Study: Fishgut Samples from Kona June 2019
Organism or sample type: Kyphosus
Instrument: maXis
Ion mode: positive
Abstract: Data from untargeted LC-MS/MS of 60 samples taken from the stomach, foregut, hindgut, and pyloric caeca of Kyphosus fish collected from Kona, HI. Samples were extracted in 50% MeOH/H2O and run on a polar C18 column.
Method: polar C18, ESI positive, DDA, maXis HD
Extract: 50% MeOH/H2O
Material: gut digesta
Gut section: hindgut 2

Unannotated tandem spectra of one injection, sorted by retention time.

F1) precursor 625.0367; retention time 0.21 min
{"mass_to_charge": [623.0312, 622.0284, 558.0153, 541.0072, 540.0062, 477.9886, 475.9934, 455.9871, 415.9725, 413.9771, 393.9709, 351.9592, 331.9548],
 "rel": [0.194, 1.000, 0.036, 0.016, 0.112, 0.046, 0.023, 0.023, 0.016, 0.019, 0.028, 0.010, 0.014]}

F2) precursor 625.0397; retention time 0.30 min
{"mass_to_charge": [623.0319, 622.0291, 558.0180, 541.0081, 540.0067, 477.9892, 475.9941, 455.9870, 415.9736, 413.9775, 393.9710, 331.9553],
 "rel": [0.182, 1.000, 0.035, 0.019, 0.113, 0.048, 0.025, 0.023, 0.016, 0.016, 0.027, 0.012]}

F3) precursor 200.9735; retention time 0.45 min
{"mass_to_charge": [191.9983, 190.9912, 181.0049, 172.9790, 165.9936, 164.9921, 163.9941, 162.9942, 155.0080, 154.9702, 154.0092, 153.0109, 146.9805, 145.9863, 144.9842, 136.9973, 134.9999, 128.9714, 127.9760, 126.9726, 118.9852, 117.9905, 116.9880, 110.9599, 109.9641, 108.9626, 98.9779, 82.9828],
 "rel": [0.040, 0.108, 0.068, 0.051, 0.031, 0.232, 0.225, 1.000, 0.061, 0.042, 0.029, 0.084, 0.054, 0.060, 0.302, 0.061, 0.174, 0.063, 0.056, 0.298, 0.034, 0.052, 0.119, 0.061, 0.078, 0.263, 0.171, 0.032]}

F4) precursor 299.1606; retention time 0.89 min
{"mass_to_charge": [299.1616, 297.1463, 284.1346, 242.1508, 241.1527, 240.1481, 225.1228, 212.1189, 211.1121, 204.1245, 204.0756, 203.0714, 198.1019, 197.0945, 191.1195, 189.1022, 185.1054, 175.0771, 173.0613, 171.0911, 165.0999, 158.0615, 136.0623, 133.0656, 130.0667, 121.0663, 116.0719, 107.0592],
 "rel": [0.672, 0.032, 0.044, 0.039, 0.148, 1.000, 0.080, 0.097, 0.037, 0.097, 0.038, 0.121, 0.046, 0.399, 0.086, 0.066, 0.076, 0.061, 0.037, 0.066, 0.038, 0.054, 0.096, 0.055, 0.060, 0.121, 0.038, 0.043]}

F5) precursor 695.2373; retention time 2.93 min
{"mass_to_charge": [695.2374, 692.3713, 502.1617, 501.1581, 204.0869, 138.0555],
 "rel": [1.000, 0.078, 0.112, 0.498, 0.060, 0.051]}

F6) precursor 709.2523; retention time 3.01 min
{"mass_to_charge": [709.2526, 691.2584, 691.2210, 533.1860, 188.0921, 127.0377],
 "rel": [1.000, 0.016, 0.012, 0.020, 0.024, 0.014]}

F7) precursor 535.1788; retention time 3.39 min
{"mass_to_charge": [281.1388, 281.0916, 280.0879, 279.0846, 261.0725, 218.0873, 217.0843, 193.0861, 129.1033, 120.0804, 86.0965],
 "rel": [0.015, 0.028, 0.137, 1.000, 0.022, 0.071, 0.532, 0.011, 0.013, 0.012, 0.012]}

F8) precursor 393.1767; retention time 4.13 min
{"mass_to_charge": [302.1320, 301.1304, 290.1297, 289.1285, 288.1221, 283.1173, 274.1053, 272.1324, 271.1160, 258.1235, 257.1051, 256.0963, 245.0961, 244.0946, 243.0881, 237.0983, 228.1126, 217.1017, 214.0955, 206.0809, 199.1800, 191.1154, 190.0843, 187.0751, 180.1021, 127.0341, 120.0792, 86.0967],
 "rel": [0.089, 0.760, 0.031, 0.283, 0.586, 0.028, 0.044, 0.028, 0.032, 0.062, 0.065, 0.037, 0.029, 0.602, 1.000, 0.029, 0.044, 0.024, 0.044, 0.027, 0.029, 0.036, 0.025, 0.022, 0.068, 0.025, 0.039, 0.056]}

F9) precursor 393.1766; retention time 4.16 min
{"mass_to_charge": [377.2290, 302.1331, 301.1287, 289.1271, 288.1216, 272.1261, 245.1051, 244.0944, 243.0885, 214.0957, 206.0843, 200.0780, 191.1440, 189.1072, 181.1056, 180.0992, 164.0725, 145.1030, 143.0832, 136.0829, 129.1023, 124.0758, 120.0804],
 "rel": [0.145, 0.136, 0.471, 0.203, 0.519, 0.213, 0.113, 0.369, 1.000, 0.109, 0.082, 0.080, 0.069, 0.075, 0.083, 0.087, 0.078, 0.084, 0.089, 0.088, 0.081, 0.098, 0.215]}

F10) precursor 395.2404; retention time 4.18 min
{"mass_to_charge": [395.2405, 393.2242, 302.1383, 301.1261, 288.1244, 280.1680, 274.1319, 273.1295, 272.1290, 266.1046, 244.0979, 243.0908, 212.1066, 204.0604, 201.1263, 185.1315, 182.0805, 181.1027, 176.0728, 164.0712, 136.0759, 126.0954, 121.0648, 120.0788, 105.0684],
 "rel": [1.000, 0.076, 0.022, 0.021, 0.025, 0.021, 0.029, 0.062, 0.303, 0.038, 0.034, 0.040, 0.052, 0.025, 0.028, 0.026, 0.032, 0.021, 0.024, 0.078, 0.062, 0.020, 0.020, 0.033, 0.020]}

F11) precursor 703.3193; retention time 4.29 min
{"mass_to_charge": [703.3192, 642.3326, 641.3276, 640.3243, 639.3199, 638.3110, 567.3032, 532.2494, 518.2527, 517.2568, 516.2514, 515.2435, 470.2589, 469.2530, 468.2498, 466.2382, 397.1812, 393.2234, 356.1775, 346.1851, 345.1802, 344.1740, 343.1684, 301.1538, 201.1238, 180.1016, 124.0764, 86.0954],
 "rel": [0.717, 0.055, 0.125, 0.506, 0.722, 0.142, 0.037, 0.092, 0.072, 0.189, 0.681, 0.236, 0.084, 0.339, 1.000, 0.041, 0.032, 0.034, 0.030, 0.070, 0.416, 0.484, 0.122, 0.055, 0.034, 0.033, 0.100, 0.031]}

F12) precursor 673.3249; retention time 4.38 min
{"mass_to_charge": [673.3269, 670.2751, 589.3038, 548.2333, 484.2440, 468.2480, 466.2363, 465.2253, 464.2210, 368.1711, 367.1690, 361.1737, 359.1560, 304.1750, 303.1704, 301.1542, 299.2065, 286.1383, 188.0758, 185.1315, 182.0813, 181.1060, 180.1029, 166.0848, 164.0706, 124.0760, 120.0819, 86.0976],
 "rel": [0.077, 0.049, 0.091, 0.068, 0.077, 0.047, 0.083, 0.071, 0.097, 0.078, 0.459, 0.053, 0.050, 0.107, 0.546, 0.180, 0.044, 0.043, 0.102, 0.047, 0.116, 0.079, 1.000, 0.043, 0.050, 0.511, 0.045, 0.040]}

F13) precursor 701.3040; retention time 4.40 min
{"mass_to_charge": [701.3041, 639.3080, 638.3105, 637.3048, 636.2983, 590.3007, 589.2996, 533.2312, 532.2462, 531.2403, 530.2314, 515.2417, 514.2383, 469.2512, 468.2505, 467.2430, 466.2332, 361.1745, 357.1837, 346.1859, 345.1760, 344.1727, 343.1665, 301.1556, 197.1303, 182.0807, 124.0751, 120.0810],
 "rel": [0.541, 0.106, 0.259, 0.541, 0.045, 0.062, 0.151, 0.049, 0.203, 0.493, 0.062, 0.112, 0.243, 0.251, 0.802, 0.565, 0.237, 0.208, 0.044, 0.057, 0.283, 1.000, 0.808, 0.083, 0.045, 0.053, 0.081, 0.096]}

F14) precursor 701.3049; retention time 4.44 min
{"mass_to_charge": [701.3080, 638.3046, 637.3027, 636.2988, 532.2407, 531.2389, 516.2449, 515.2391, 514.2378, 513.2304, 469.2575, 468.2491, 467.2399, 466.2329, 465.2253, 345.1780, 344.1714, 343.1660, 341.1470, 303.1716, 301.1558, 299.1445, 242.1481, 189.1237, 180.1033, 124.0748, 120.0804, 86.0965],
 "rel": [0.305, 0.115, 0.365, 0.202, 0.130, 0.450, 0.060, 0.109, 0.175, 0.053, 0.121, 0.535, 0.239, 0.704, 0.075, 0.153, 0.649, 1.000, 0.049, 0.057, 0.079, 0.047, 0.072, 0.055, 0.093, 0.095, 0.044, 0.042]}

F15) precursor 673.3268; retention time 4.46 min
{"mass_to_charge": [549.2460, 548.2410, 486.2584, 485.2468, 484.2451, 412.2274, 369.1495, 361.1781, 359.1620, 343.1651, 342.1536, 341.1479, 319.1638, 317.1484, 305.1828, 304.1738, 303.1706, 301.2176, 301.1538, 287.1379, 283.2057, 265.1969, 188.0745, 181.1060, 180.1026, 166.0865, 125.0808, 124.0763],
 "rel": [0.035, 0.066, 0.018, 0.019, 0.044, 0.014, 0.022, 0.016, 0.022, 0.018, 0.014, 0.052, 0.014, 0.021, 0.046, 0.130, 0.590, 0.014, 0.043, 0.023, 0.028, 0.013, 0.030, 0.113, 1.000, 0.020, 0.015, 0.158]}

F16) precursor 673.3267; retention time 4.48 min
{"mass_to_charge": [673.3243, 549.2410, 548.2402, 486.2655, 484.2465, 466.2334, 381.1456, 369.1497, 361.1751, 344.1716, 343.1656, 341.1518, 319.1646, 317.1469, 307.1546, 305.1847, 305.1503, 304.1732, 303.1706, 302.1543, 301.1544, 287.1395, 188.0744, 181.1048, 180.1024, 138.0919, 124.0761, 86.0973],
 "rel": [0.015, 0.019, 0.073, 0.015, 0.030, 0.012, 0.012, 0.027, 0.016, 0.014, 0.017, 0.013, 0.012, 0.012, 0.017, 0.045, 0.023, 0.125, 0.649, 0.012, 0.028, 0.029, 0.040, 0.132, 1.000, 0.013, 0.156, 0.011]}

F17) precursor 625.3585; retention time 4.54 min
{"mass_to_charge": [623.0322, 622.0287, 594.3358, 593.3330, 591.3169, 558.0161, 541.0106, 540.0059, 477.9895, 475.9927, 469.2531, 468.2491, 467.2394, 466.2342, 455.9890, 415.9745, 413.9775, 393.9713, 373.1777, 351.9607, 345.1779, 344.1733, 343.1663, 331.9549, 301.1560, 180.1027],
 "rel": [0.260, 1.000, 0.040, 0.104, 0.019, 0.038, 0.025, 0.126, 0.053, 0.022, 0.046, 0.129, 0.020, 0.040, 0.024, 0.015, 0.018, 0.031, 0.015, 0.012, 0.013, 0.061, 0.029, 0.020, 0.020, 0.020]}

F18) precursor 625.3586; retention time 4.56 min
{"mass_to_charge": [623.0306, 622.0286, 594.3364, 593.3327, 591.3156, 558.0162, 541.0093, 540.0060, 499.2688, 477.9898, 475.9965, 470.2604, 469.2524, 468.2494, 467.2383, 466.2344, 455.9872, 415.9727, 413.9777, 393.9710, 373.1763, 345.1770, 344.1736, 343.1651, 331.9554, 301.1553, 299.1405, 180.1021],
 "rel": [0.261, 1.000, 0.045, 0.113, 0.020, 0.042, 0.023, 0.120, 0.013, 0.043, 0.021, 0.013, 0.057, 0.142, 0.021, 0.062, 0.028, 0.016, 0.018, 0.030, 0.024, 0.018, 0.083, 0.046, 0.017, 0.021, 0.015, 0.036]}

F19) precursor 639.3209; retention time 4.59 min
{"mass_to_charge": [639.3204, 517.2474, 516.2488, 515.2448, 514.2370, 470.2589, 469.2531, 468.2497, 346.1797, 345.1768, 344.1733, 343.1659, 285.1605, 271.1452],
 "rel": [0.408, 0.012, 0.050, 0.128, 0.020, 0.021, 0.086, 0.281, 0.029, 0.218, 1.000, 0.418, 0.011, 0.012]}

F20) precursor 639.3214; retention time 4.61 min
{"mass_to_charge": [639.3206, 518.2553, 517.2556, 516.2524, 515.2446, 514.2361, 471.2682, 470.2652, 469.2532, 468.2497, 346.1835, 345.1799, 344.1735, 343.1661, 285.1605, 271.1451, 180.1024, 166.0869, 98.0606],
 "rel": [0.338, 0.012, 0.068, 0.276, 0.106, 0.015, 0.093, 0.400, 0.074, 0.244, 0.083, 0.523, 1.000, 0.438, 0.018, 0.015, 0.016, 0.021, 0.014]}

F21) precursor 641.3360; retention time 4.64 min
{"mass_to_charge": [641.3360, 639.3211, 518.2545, 517.2557, 516.2526, 515.2447, 514.2373, 472.2710, 471.2687, 470.2655, 469.2531, 468.2500, 347.1870, 346.1839, 345.1803, 344.1736, 343.1662, 285.1604, 271.1450, 180.1024, 166.0871, 98.0605],
 "rel": [0.467, 0.313, 0.024, 0.088, 0.275, 0.103, 0.014, 0.019, 0.127, 0.432, 0.071, 0.228, 0.013, 0.112, 0.607, 1.000, 0.423, 0.021, 0.017, 0.018, 0.030, 0.018]}

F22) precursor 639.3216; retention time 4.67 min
{"mass_to_charge": [639.3207, 518.2533, 517.2549, 516.2523, 515.2445, 514.2372, 500.2234, 471.2684, 470.2653, 469.2525, 468.2501, 346.1835, 345.1797, 344.1737, 343.1660, 333.0630, 285.1605, 271.1447, 180.1024, 166.0868, 98.0605],
 "rel": [0.323, 0.014, 0.067, 0.268, 0.106, 0.015, 0.011, 0.084, 0.395, 0.071, 0.231, 0.083, 0.523, 1.000, 0.424, 0.138, 0.014, 0.016, 0.014, 0.022, 0.012]}

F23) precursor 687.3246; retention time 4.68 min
{"mass_to_charge": [687.3250, 519.2555, 518.2556, 517.2569, 516.2533, 500.2375, 498.2103, 397.1249, 381.2618, 380.2487, 379.2474, 377.2319, 375.2141, 349.1646, 347.1895, 346.1844, 345.1821, 344.1726, 343.1680, 333.1258, 333.0628, 327.1729, 311.0830, 273.1611, 180.1031, 166.0865, 98.0604],
 "rel": [0.945, 0.018, 0.094, 0.321, 1.000, 0.015, 0.012, 0.013, 0.018, 0.013, 0.068, 0.014, 0.014, 0.013, 0.015, 0.111, 0.533, 0.018, 0.012, 0.011, 0.066, 0.011, 0.010, 0.016, 0.027, 0.038, 0.026]}

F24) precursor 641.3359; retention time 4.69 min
{"mass_to_charge": [641.3362, 639.3199, 518.2535, 517.2548, 516.2532, 515.2439, 472.2694, 471.2695, 470.2653, 469.2527, 468.2504, 403.1320, 371.1025, 347.1871, 346.1845, 345.1808, 344.1738, 343.1662, 335.0596, 334.0662, 333.0634, 301.1571, 285.1609, 271.1449, 180.1014, 166.0870, 126.0928, 98.0602],
 "rel": [0.776, 0.303, 0.046, 0.128, 0.438, 0.097, 0.028, 0.210, 0.686, 0.070, 0.212, 0.019, 0.015, 0.018, 0.165, 0.818, 1.000, 0.406, 0.018, 0.062, 0.463, 0.017, 0.033, 0.021, 0.047, 0.037, 0.020, 0.026]}

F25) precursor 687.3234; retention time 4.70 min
{"mass_to_charge": [687.3243, 587.2845, 519.2590, 518.2548, 517.2551, 516.2535, 498.2076, 397.1260, 381.2603, 379.2461, 355.1685, 349.1578, 347.1880, 346.1860, 345.1820, 344.1787, 337.1570, 333.1286, 333.0625, 311.0806, 289.1392, 275.1808, 273.1606, 263.0872, 180.1035, 166.0865, 148.0770, 98.0605],
 "rel": [0.968, 0.016, 0.030, 0.092, 0.288, 1.000, 0.019, 0.041, 0.025, 0.079, 0.019, 0.019, 0.017, 0.109, 0.517, 0.022, 0.028, 0.025, 0.065, 0.016, 0.020, 0.019, 0.033, 0.017, 0.025, 0.023, 0.020, 0.022]}

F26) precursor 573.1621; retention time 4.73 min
{"mass_to_charge": [571.2999, 335.1855, 335.1449, 335.0650, 334.0641, 333.0631, 331.1534, 321.1298, 271.1042, 263.0895, 206.0854, 181.0850, 180.1021, 129.1069, 120.0825, 86.0968],
 "rel": [0.037, 0.107, 0.072, 0.075, 0.207, 1.000, 0.035, 0.046, 0.035, 0.532, 0.038, 0.054, 0.059, 0.034, 0.038, 0.048]}

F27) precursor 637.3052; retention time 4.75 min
{"mass_to_charge": [637.3045, 591.3167, 589.3014, 514.2386, 513.2268, 512.2197, 470.2632, 469.2570, 468.2486, 467.2401, 466.2326, 465.2253, 464.2198, 345.1749, 344.1719, 343.1659],
 "rel": [0.157, 0.028, 0.018, 0.022, 0.010, 0.014, 0.025, 0.065, 0.038, 0.041, 0.069, 0.022, 0.037, 0.082, 0.458, 1.000]}

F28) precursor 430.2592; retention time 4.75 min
{"mass_to_charge": [430.2615, 428.1695, 414.2550, 413.2520, 412.2480, 398.2275, 397.2242, 384.2512, 373.1980, 300.1929, 247.1576, 246.1057, 244.1090, 232.1334, 215.0620, 213.0686, 204.1040, 195.0597, 192.0999, 185.0976, 179.0914, 178.0836, 177.0787, 176.0734, 164.0710, 159.0804, 151.0779, 149.0967],
 "rel": [0.145, 0.048, 0.049, 0.192, 0.626, 0.099, 0.199, 0.038, 0.096, 0.066, 0.044, 0.055, 0.080, 0.190, 0.050, 0.083, 0.047, 0.062, 0.061, 0.037, 0.056, 0.125, 1.000, 0.069, 0.057, 0.054, 0.037, 0.085]}

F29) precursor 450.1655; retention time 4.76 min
{"mass_to_charge": [450.1661, 448.2595, 419.1408, 418.1367, 393.1465, 392.1450, 391.1472, 390.1453, 376.1478, 374.1462, 313.1531, 263.0869, 237.1088, 180.1008, 166.0878, 138.0908, 120.0831],
 "rel": [0.570, 0.054, 0.068, 0.096, 0.060, 0.308, 0.283, 1.000, 0.095, 0.259, 0.045, 0.052, 0.089, 0.078, 0.043, 0.045, 0.043]}

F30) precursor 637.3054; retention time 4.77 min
{"mass_to_charge": [637.3056, 591.3157, 590.3095, 589.3024, 515.2362, 514.2347, 470.2636, 469.2568, 468.2480, 467.2390, 466.2338, 465.2227, 464.2181, 345.1762, 344.1724, 343.1660, 299.1400, 271.1451],
 "rel": [0.103, 0.032, 0.012, 0.013, 0.013, 0.024, 0.024, 0.079, 0.029, 0.034, 0.059, 0.024, 0.035, 0.105, 0.588, 1.000, 0.011, 0.011]}
